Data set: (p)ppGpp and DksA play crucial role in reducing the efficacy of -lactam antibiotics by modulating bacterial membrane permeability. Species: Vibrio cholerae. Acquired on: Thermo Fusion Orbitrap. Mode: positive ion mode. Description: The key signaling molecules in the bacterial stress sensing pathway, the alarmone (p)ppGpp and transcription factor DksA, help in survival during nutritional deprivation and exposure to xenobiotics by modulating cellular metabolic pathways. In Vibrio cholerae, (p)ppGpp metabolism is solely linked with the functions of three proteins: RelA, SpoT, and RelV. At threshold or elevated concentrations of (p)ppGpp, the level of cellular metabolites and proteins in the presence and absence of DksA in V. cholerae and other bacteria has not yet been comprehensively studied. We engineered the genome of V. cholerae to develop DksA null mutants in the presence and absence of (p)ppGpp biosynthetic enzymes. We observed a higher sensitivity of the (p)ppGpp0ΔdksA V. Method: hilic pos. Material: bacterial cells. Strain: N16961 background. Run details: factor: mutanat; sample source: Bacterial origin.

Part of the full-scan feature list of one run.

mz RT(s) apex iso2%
553.3690 328 5.2e3 -
574.6112 328 4.8e3 -
286.1762 330 7.3e4 -
322.9695 330 6.3e4 17
119.0897 330 4.0e4 -
198.0873 330 3.2e4 -
193.9980 330 3.1e4 -
306.9955 330 2.7e4 -
396.9022 330 2.6e4 -
248.0611 330 1.7e4 -
269.0396 330 1.4e4 -
226.1550 330 1.3e4 -
380.9282 330 1.3e4 -
228.0867 330 1.2e4 -
456.8580 330 1.1e4 -
470.8347 330 1.1e4 -
472.8322 330 9.3e3 -
178.0241 330 9.0e3 -
546.7646 330 7.1e3 -
722.5094 330 7.1e3 -
604.5619 330 6.4e3 -
532.6265 330 5.8e3 -
256.2635 330 5.5e3 -
586.5905 330 5.2e3 -
435.4423 332 4.7e4 -
473.2647 332 3.3e4 -
202.1438 332 1.5e4 -
119.0162 332 1.3e4 -
454.8608 332 9.2e3 -
287.2217 332 8.0e3 -
170.1288 332 6.8e3 -
442.7202 332 6.5e3 -
278.1962 332 6.4e3 -
108.0809 332 6.3e3 -
223.1190 332 5.6e3 -
287.0118 332 5.5e3 -
388.8843 332 5.3e3 -
424.7486 332 4.7e3 -
604.7231 332 4.6e3 -
215.1390 333 7.2e4 -
